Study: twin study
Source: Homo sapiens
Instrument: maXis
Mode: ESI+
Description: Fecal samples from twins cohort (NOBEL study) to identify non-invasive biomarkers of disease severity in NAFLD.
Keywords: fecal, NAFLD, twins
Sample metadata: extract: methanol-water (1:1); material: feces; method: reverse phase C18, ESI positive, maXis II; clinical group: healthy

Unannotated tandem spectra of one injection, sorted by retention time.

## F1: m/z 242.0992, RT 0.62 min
LARGE (25-100%): 242.1008
SMALL (0-25%): 84.0790 / 86.0907 / 90.0612 / 111.1182 / 112.0403 / 121.0210 / 129.1023 / 130.0627 / 134.0098 / 155.0776 / 157.0603 / 166.0863 / 168.0610 / 169.1325 / 173.0323 / 176.0898 / 182.0850 / 183.1358 / 190.0974 / 195.0265 / 196.0585 / 196.1200 / 197.1388 / 198.0761 / 199.0846 / 200.0517 / 206.0335 / 206.0736 / 208.0587 / 211.0388 / 213.1177 / 222.1171 / 223.2029 / 224.0420 / 224.0868

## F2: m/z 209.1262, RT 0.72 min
LARGE (25-100%): 146.0580 / 191.1172 / 209.1275
SMALL (0-25%): 107.0852 / 117.0566 / 121.0629 / 124.9842 / 147.0667 / 148.0335 / 149.0615 / 149.1070 / 150.1078 / 167.0664 / 185.0153 / 192.1411 / 204.0049

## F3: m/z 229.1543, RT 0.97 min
LARGE (25-100%): 86.0940 / 116.0676 / 229.1566
SMALL (0-25%): 105.9301 / 126.0602 / 136.9517 / 151.0378 / 155.0016 / 158.1133 / 163.0981 / 165.0553 / 167.0699 / 168.1331 / 172.0794 / 175.0742 / 183.0388 / 184.0711 / 184.0962 / 186.9541 / 196.1271 / 196.2506 / 207.0173 / 209.1211 / 210.0331 / 210.0714 / 211.0879 / 211.1147 / 213.1583 / 215.1070 / 222.0433 / 225.1145

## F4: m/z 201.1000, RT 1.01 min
LARGE (25-100%): 201.1003
SMALL (0-25%): 83.0833 / 86.0953 / 108.0643 / 156.1007 / 179.9384 / 184.1207 / 184.1726 / 195.0137 / 197.9191

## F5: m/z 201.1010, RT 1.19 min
LARGE (25-100%): 201.0993
SMALL (0-25%): 84.0867 / 86.0947 / 112.0752 / 119.0450 / 134.0576 / 154.9646 / 158.9680 / 173.0712 / 174.0698 / 175.0851

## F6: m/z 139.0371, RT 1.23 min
LARGE (25-100%): 95.0477 / 121.0274 / 139.0383
SMALL (0-25%): 81.0541 / 89.0048 / 98.9713 / 116.9695 / 120.9622 / 122.0225 / 122.0418 / 124.0587 / 124.9908

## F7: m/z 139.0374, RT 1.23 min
LARGE (25-100%): 95.0510 / 121.0257 / 139.0375
SMALL (0-25%): 98.9723 / 111.9672

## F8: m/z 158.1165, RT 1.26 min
LARGE (25-100%): 158.1181
SMALL (0-25%): 84.0800 / 96.0835 / 106.9852 / 113.9608 / 124.9993 / 153.9532 / 156.0412

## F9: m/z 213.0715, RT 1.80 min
LARGE (25-100%): 213.0714
SMALL (0-25%): 84.0745 / 94.0667 / 96.0419 / 162.0044 / 167.1151 / 168.0778 / 168.9800 / 172.9932 / 186.1142 / 196.0713 / 197.0817 / 207.0942 / 211.1084

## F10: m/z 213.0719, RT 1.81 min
LARGE (25-100%): 213.0717
SMALL (0-25%): 84.9580 / 99.0944 / 100.9566 / 116.0404 / 116.0717 / 125.9835 / 127.0358 / 142.0780 / 166.0394 / 166.0563 / 168.0731 / 169.0912 / 173.9861 / 186.1039 / 187.0799 / 188.9997 / 190.0874 / 192.0914 / 196.9195 / 197.1559 / 200.0388 / 201.0301

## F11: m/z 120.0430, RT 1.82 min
LARGE (25-100%): 120.0433
SMALL (0-25%): 109.5201

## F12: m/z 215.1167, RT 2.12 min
LARGE (25-100%): 215.1169
SMALL (0-25%): 79.0519 / 107.0868 / 110.9899 / 156.0783 / 158.1170 / 173.0700 / 175.1002 / 180.0984 / 187.0847 / 188.0849 / 189.0995 / 192.0457 / 197.0084

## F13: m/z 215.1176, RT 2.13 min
LARGE (25-100%): 215.1170
SMALL (0-25%): 132.9525 / 146.0753 / 157.1010 / 172.0633 / 173.0730 / 174.0834 / 178.1356 / 186.0872 / 202.1019

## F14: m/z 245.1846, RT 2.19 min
LARGE (25-100%): 86.0956 / 245.1884
SMALL (0-25%): 130.0834 / 142.0983 / 153.0214 / 158.1205 / 166.0892 / 185.1030 / 190.0945 / 198.0547 / 199.1818 / 201.0116 / 216.9707 / 222.0658 / 223.1024 / 227.1392 / 234.0677 / 242.0688 / 243.2401

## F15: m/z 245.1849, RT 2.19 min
LARGE (25-100%): 86.0941
SMALL (0-25%): 87.0972 / 127.0424 / 130.0907 / 165.0078 / 175.1177 / 176.0469 / 182.0412 / 197.1244 / 198.1375 / 199.1377 / 199.1712 / 202.0612 / 211.1395 / 221.1013 / 227.1393 / 227.2552 / 228.1658 / 230.0506 / 235.1065 / 239.1021 / 243.1168

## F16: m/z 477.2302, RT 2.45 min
LARGE (25-100%): 477.2320
SMALL (0-25%): 130.0853 / 138.0589 / 144.0838 / 150.0731 / 152.0650 / 178.0842 / 182.0828 / 185.1066 / 186.0543 / 187.0870 / 202.0127 / 224.0877 / 229.1565 / 230.0674 / 231.0784 / 243.0994 / 244.0924 / 244.1752 / 255.1039 / 259.0379 / 262.1039 / 277.0969 / 279.1379 / 294.1798 / 321.1327 / 334.1542 / 339.7049 / 410.1208 / 419.2040 / 424.1700 / 445.2019 / 456.2117 / 460.2917 / 462.1820 / 474.1859

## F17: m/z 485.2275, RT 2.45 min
LARGE (25-100%): 180.1018 / 423.2284
SMALL (0-25%): 84.0413 / 115.0496 / 120.0802 / 121.0878 / 122.0986 / 133.0795 / 162.0877 / 167.0814 / 180.0752 / 181.1319 / 182.1122 / 210.0629 / 210.0891 / 224.1122 / 225.0917 / 225.1159 / 232.1169 / 236.0823 / 243.1090 / 263.1176 / 271.1802 / 284.2054 / 295.1481 / 296.1536 / 298.1523 / 307.1950 / 328.1736 / 333.1442 / 349.1834 / 408.1948 / 424.2323 / 457.6992 / 482.1622 / 485.2213

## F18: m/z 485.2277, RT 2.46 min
LARGE (25-100%): 180.1009 / 423.2279 / 424.2322
SMALL (0-25%): 84.0815 / 86.0982 / 96.0822 / 110.0714 / 110.0963 / 111.0465 / 117.0576 / 132.0782 / 156.0696 / 159.0730 / 165.1069 / 171.0882 / 176.1075 / 181.1050 / 191.0828 / 238.1271 / 243.1450 / 247.1199 / 256.2007 / 258.0602 / 269.1049 / 271.1824 / 286.1456 / 294.1735 / 296.1598 / 303.1682 / 341.1319 / 347.1735 / 350.1974 / 363.2059 / 405.2028 / 409.2027 / 483.2122

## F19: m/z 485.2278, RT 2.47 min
LARGE (25-100%): 423.2284
SMALL (0-25%): 120.0792 / 121.0871 / 122.0961 / 160.1127 / 180.1007 / 181.1080 / 182.1185 / 224.1034 / 225.1105 / 227.1290 / 234.1463 / 238.1244 / 252.1178 / 260.1649 / 271.1833 / 294.1500 / 295.1569 / 296.1598 / 298.1385 / 307.1994 / 317.1857 / 349.1882 / 350.1991 / 405.2184 / 407.2050 / 408.2058 / 424.2312 / 425.2302 / 439.2229 / 440.2291 / 449.2058 / 467.2189 / 468.2261 / 483.2220 / 485.2239

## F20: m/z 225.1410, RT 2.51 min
LARGE (25-100%): 126.0905 / 194.1272 / 225.1409
SMALL (0-25%): 83.0850 / 84.0796 / 108.0779 / 120.0792 / 121.0974 / 125.0812 / 127.0954 / 130.0681 / 132.0791 / 135.0920 / 146.0862 / 146.0973 / 160.0737 / 167.1051 / 168.1014 / 185.1205 / 191.1097 / 193.1204 / 195.1091 / 201.1356 / 202.1406 / 207.0746 / 211.1358 / 214.1369 / 215.1526

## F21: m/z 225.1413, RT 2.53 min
LARGE (25-100%): 126.0898 / 194.1251 / 225.1419
SMALL (0-25%): 83.0575 / 83.0840 / 91.0531 / 127.0951 / 132.0681 / 147.0867 / 157.0815 / 162.0883 / 164.1138 / 167.0685 / 168.1001 / 177.1036 / 179.0901 / 180.0921 / 185.1205 / 191.1078 / 195.1081 / 195.1306 / 201.1338 / 202.1385 / 205.1385 / 206.0619 / 210.0719 / 214.1379 / 223.1411

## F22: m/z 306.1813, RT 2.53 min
LARGE (25-100%): 306.1823
SMALL (0-25%): 99.0519 / 121.0723 / 130.0624 / 132.0455 / 138.0937 / 145.0773 / 149.0693 / 152.1417 / 155.0565 / 158.0296 / 160.0724 / 163.0920 / 167.0828 / 171.0948 / 173.1056 / 174.1169 / 188.0693 / 198.0574 / 200.0947 / 201.1489 / 202.0836 / 203.0797 / 203.1586 / 214.1074 / 216.1253 / 243.1130 / 247.1220 / 260.1077 / 263.1674 / 271.1057 / 273.1288 / 277.1859 / 288.1703 / 289.1478 / 298.0906

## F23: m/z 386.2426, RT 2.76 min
LARGE (25-100%): 261.1543 / 386.2400
SMALL (0-25%): 83.0834 / 132.0788 / 134.0959 / 141.0645 / 147.0869 / 154.9986 / 155.0973 / 159.1013 / 165.0720 / 166.0840 / 169.0400 / 173.1022 / 180.0896 / 196.0758 / 201.1325 / 208.1015 / 213.1140 / 218.1145 / 224.0650 / 226.1210 / 229.1053 / 233.0998 / 251.1297 / 258.0315 / 260.1571 / 270.1812 / 273.1635 / 285.1256 / 318.0916 / 339.1181 / 343.2021 / 350.1604 / 384.1473 / 384.2572

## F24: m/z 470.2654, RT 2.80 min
LARGE (25-100%): 345.1783 / 470.2654
SMALL (0-25%): 83.0806 / 86.0933 / 120.0772 / 124.0740 / 126.0904 / 144.0801 / 166.0837 / 167.0832 / 180.1043 / 183.0824 / 184.1308 / 195.1059 / 197.1059 / 198.1169 / 199.1189 / 207.1092 / 211.1173 / 212.1232 / 213.1378 / 214.1357 / 225.1357 / 226.1335 / 257.1184 / 271.1396 / 272.1301 / 273.1328 / 285.1590 / 286.1544 / 287.1609 / 299.1731 / 344.1680 / 346.1865 / 468.1696 / 468.2919

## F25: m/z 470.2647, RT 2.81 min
LARGE (25-100%): 345.1780 / 468.3049 / 470.2659
SMALL (0-25%): 83.0846 / 111.0422 / 120.0940 / 169.0823 / 178.0813 / 180.0765 / 180.0999 / 182.0776 / 187.1083 / 196.0663 / 198.1086 / 199.1775 / 211.1204 / 213.1289 / 213.1509 / 224.1112 / 226.1378 / 272.1522 / 273.1538 / 275.1360 / 285.1583 / 299.1041 / 305.1504 / 330.1310 / 337.1353 / 339.2679 / 346.1675 / 346.1888 / 376.1493 / 413.1557 / 448.2566 / 467.2900 / 468.2565

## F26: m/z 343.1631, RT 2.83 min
LARGE (25-100%): 343.1634
SMALL (0-25%): 83.0839 / 84.0697 / 90.0518 / 97.0990 / 121.1005 / 125.0778 / 129.0497 / 152.1081 / 153.0124 / 185.0584 / 185.1136 / 188.1644 / 190.0724 / 203.2211 / 216.0902 / 229.0958 / 241.1008 / 242.0328 / 244.0417 / 253.1730 / 260.0758 / 265.0740 / 273.1513 / 287.0990 / 294.2260 / 296.1718 / 303.1743 / 312.0602 / 315.0446 / 315.1685 / 336.1194 / 341.1463 / 341.1773 / 341.2423 / 341.3417

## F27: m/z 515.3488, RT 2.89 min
LARGE (25-100%): 515.3480
SMALL (0-25%): 83.0818 / 84.0796 / 124.0793 / 131.0860 / 157.0956 / 162.0940 / 163.0880 / 165.1112 / 171.1176 / 173.0898 / 206.1150 / 215.1720 / 222.1382 / 223.0796 / 236.1186 / 241.0925 / 255.1193 / 263.1884 / 286.1355 / 345.2202 / 349.2134 / 371.2596 / 388.1768 / 398.7353 / 410.6788 / 452.2332 / 458.3558 / 497.3279 / 498.3333 / 512.2062 / 512.3243 / 512.9553 / 513.2669 / 513.3063 / 513.3781

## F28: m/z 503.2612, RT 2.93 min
LARGE (25-100%): 456.3473 / 501.3726 / 503.2595
SMALL (0-25%): 86.0949 / 107.0499 / 108.0811 / 114.0527 / 124.0734 / 126.0883 / 147.0989 / 148.1099 / 150.0924 / 177.0526 / 192.1383 / 193.1443 / 216.1779 / 234.1150 / 257.1032 / 273.1057 / 275.1575 / 275.7046 / 299.1459 / 313.2485 / 357.0968 / 361.2145 / 364.2108 / 372.2981 / 375.1556 / 376.1951 / 427.0166 / 457.3511 / 471.2573 / 479.1765 / 483.3433 / 501.2470 / 501.2959

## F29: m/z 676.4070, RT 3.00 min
LARGE (25-100%): 551.3212 / 676.4062
SMALL (0-25%): 126.0913 / 183.1046 / 185.1087 / 186.1184 / 223.1216 / 225.1406 / 231.1119 / 259.1423 / 260.1458 / 263.1514 / 278.1613 / 291.1699 / 292.1785 / 306.1943 / 307.1504 / 309.1581 / 321.1700 / 336.1822 / 343.1638 / 348.2031 / 350.1849 / 351.1951 / 366.2174 / 380.2288 / 383.1958 / 424.2196 / 425.2260 / 426.2354 / 445.1572 / 477.2857 / 491.3007 / 492.2977 / 552.3231 / 674.3870

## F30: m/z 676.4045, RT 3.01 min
LARGE (25-100%): 676.4053
SMALL (0-25%): 172.1112 / 187.1188 / 199.1225 / 200.1287 / 213.1379 / 223.1191 / 225.1402 / 247.1225 / 250.1385 / 259.1438 / 278.1710 / 279.1878 / 288.1615 / 306.1965 / 323.1736 / 335.1783 / 336.1793 / 338.1838 / 343.1672 / 345.1806 / 364.2009 / 366.2136 / 384.2200 / 409.2076 / 425.2237 / 426.2356 / 427.2437 / 431.2824 / 433.2847 / 491.3000 / 508.2816 / 551.3239 / 552.3262 / 553.3264 / 674.3959

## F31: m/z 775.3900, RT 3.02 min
LARGE (25-100%): 166.0805 / 210.1252 / 226.1229 / 270.1468 / 280.1315 / 286.1429 / 296.1254 / 303.1723 / 344.1727 / 345.1811 / 395.2340 / 411.2261 / 470.2652 / 595.3479
SMALL (0-25%): 180.1043 / 209.1017 / 211.1159 / 212.1085 / 223.0935 / 227.1255 / 268.1310 / 268.1511 / 273.1614 / 284.1230 / 285.1324 / 297.1526 / 304.1819 / 343.1683 / 351.2060 / 358.1271 / 393.2191 / 412.2259 / 421.2036 / 468.2504 / 483.2129 / 596.3590

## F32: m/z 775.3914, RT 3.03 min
LARGE (25-100%): 226.1215 / 286.1410 / 296.1287 / 303.1694 / 395.2331 / 411.2259 / 595.3468
SMALL (0-25%): 166.0856 / 213.1165 / 236.1036 / 268.1333 / 270.1464 / 280.1328 / 285.1331 / 285.1600 / 291.1770 / 297.1327 / 304.1738 / 344.1705 / 345.1770 / 346.1789 / 358.1252 / 396.2328 / 405.2122 / 412.2269 / 421.2127 / 468.2533 / 470.2650 / 483.2171 / 593.3350 / 594.3310 / 596.3470 / 713.3912 / 757.3826 / 772.3871 / 775.4017

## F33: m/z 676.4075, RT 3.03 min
LARGE (25-100%): 551.3182 / 676.4128
SMALL (0-25%): 129.1008 / 167.0908 / 200.1339 / 211.0889 / 215.1158 / 230.1137 / 251.0048 / 256.1298 / 259.1407 / 277.1645 / 285.2596 / 291.1638 / 292.1879 / 293.1918 / 295.1226 / 303.1649 / 317.1022 / 321.1570 / 323.1746 / 338.2061 / 343.1666 / 344.1736 / 352.2088 / 363.2166 / 389.1644 / 397.2023 / 425.1575 / 426.2455 / 468.2546 / 552.3188 / 658.8505 / 660.0454 / 671.3918 / 674.2862

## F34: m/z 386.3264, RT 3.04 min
LARGE (25-100%): 386.3265
SMALL (0-25%): 83.0832 / 84.0797 / 95.0485 / 119.0573 / 126.0883 / 134.0958 / 142.0760 / 146.0490 / 147.1155 / 148.0737 / 150.0550 / 153.0704 / 168.0971 / 185.1400 / 197.1303 / 205.0241 / 210.1310 / 213.1665 / 226.1249 / 237.1366 / 242.0574 / 256.0668 / 258.0595 / 269.0834 / 277.1597 / 287.1471 / 290.1801 / 313.1662 / 323.1230 / 335.2470 / 342.2444 / 356.1467 / 369.3228 / 371.2633 / 384.2123

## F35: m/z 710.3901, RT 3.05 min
LARGE (25-100%): 233.1059 / 234.1151 / 247.1221 / 293.1298 / 326.1659 / 327.1719 / 386.1937 / 459.2159 / 460.2231 / 585.3049 / 586.3140 / 708.3700 / 710.3861
SMALL (0-25%): 151.0793 / 180.1011 / 217.0990 / 225.1389 / 279.1353 / 294.1267 / 294.1555 / 328.1700 / 340.1492 / 341.1861 / 344.1682 / 353.1529 / 358.1463 / 385.1776 / 387.1926 / 399.1969 / 411.0931 / 424.2074 / 461.2140 / 519.6894 / 584.2787 / 587.3182 / 707.3822

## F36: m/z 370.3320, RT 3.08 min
LARGE (25-100%): 370.3330
SMALL (0-25%): 95.0571 / 97.0987 / 105.0600 / 115.0467 / 126.0929 / 143.1080 / 149.0944 / 162.1008 / 173.1180 / 174.1120 / 181.0793 / 186.1378 / 199.1458 / 200.2010 / 203.1431 / 214.1746 / 217.1963 / 220.1417 / 228.1277 / 231.1533 / 232.1247 / 234.0957 / 237.1127 / 245.1877 / 275.0231 / 291.0843 / 319.1862 / 322.1507 / 322.2664 / 328.1468 / 338.1105 / 349.2049 / 353.2469 / 355.2751 / 357.1580

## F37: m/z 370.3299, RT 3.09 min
LARGE (25-100%): 370.3315
SMALL (0-25%): 83.0828 / 84.0757 / 107.0535 / 109.0631 / 121.0670 / 121.0993 / 122.0973 / 125.0956 / 126.0902 / 135.0455 / 135.0918 / 144.0415 / 145.0932 / 167.1399 / 168.0998 / 183.1168 / 184.1083 / 191.0735 / 206.0923 / 215.0825 / 224.1423 / 224.1624 / 248.1336 / 252.1142 / 263.1613 / 273.0371 / 281.1644 / 287.8138 / 289.1426 / 302.1400 / 336.0583 / 336.1747 / 338.2434 / 344.6691 / 355.2623

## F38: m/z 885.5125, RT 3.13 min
LARGE (25-100%): 343.1639 / 635.3416 / 760.4285 / 885.5123
SMALL (0-25%): 164.0725 / 210.1106 / 211.1219 / 225.1412 / 241.1387 / 270.1399 / 283.1417 / 284.1489 / 316.1800 / 318.1957 / 319.2069 / 325.1485 / 344.1683 / 376.1969 / 377.2080 / 378.2104 / 436.2224 / 468.2418 / 502.2927 / 503.2939 / 508.2429 / 509.2492 / 510.2619 / 511.2626 / 561.3079 / 633.3334 / 634.3392 / 636.3463 / 642.3978 / 761.4285 / 762.4330 / 883.5025

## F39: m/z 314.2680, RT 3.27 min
LARGE (25-100%): 314.2703
SMALL (0-25%): 81.0686 / 85.1007 / 95.0826 / 115.0568 / 122.0865 / 126.0938 / 140.1093 / 146.0985 / 150.0605 / 155.1448 / 159.0772 / 172.1130 / 175.0858 / 193.1411 / 207.1307 / 209.1001 / 228.1251 / 237.0944 / 243.2071 / 252.1076 / 266.0529 / 271.1792 / 271.1904 / 283.1860 / 295.2013 / 296.2403 / 296.2738 / 298.2707 / 303.0435

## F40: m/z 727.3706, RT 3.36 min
LARGE (25-100%): 343.1651 / 459.1910 / 477.2030 / 602.2867 / 603.2846 / 727.3716
SMALL (0-25%): 86.0942 / 152.0711 / 211.1197 / 237.1375 / 265.1295 / 282.1194 / 283.1501 / 284.1253 / 313.1329 / 315.1477 / 317.1675 / 326.1593 / 328.1580 / 329.1660 / 337.1298 / 344.1490 / 345.1674 / 357.1558 / 383.1781 / 389.2025 / 417.1827 / 418.1812 / 475.1883 / 476.1794 / 478.2149 / 584.2722 / 600.2564 / 604.3098 / 709.3610 / 725.3524
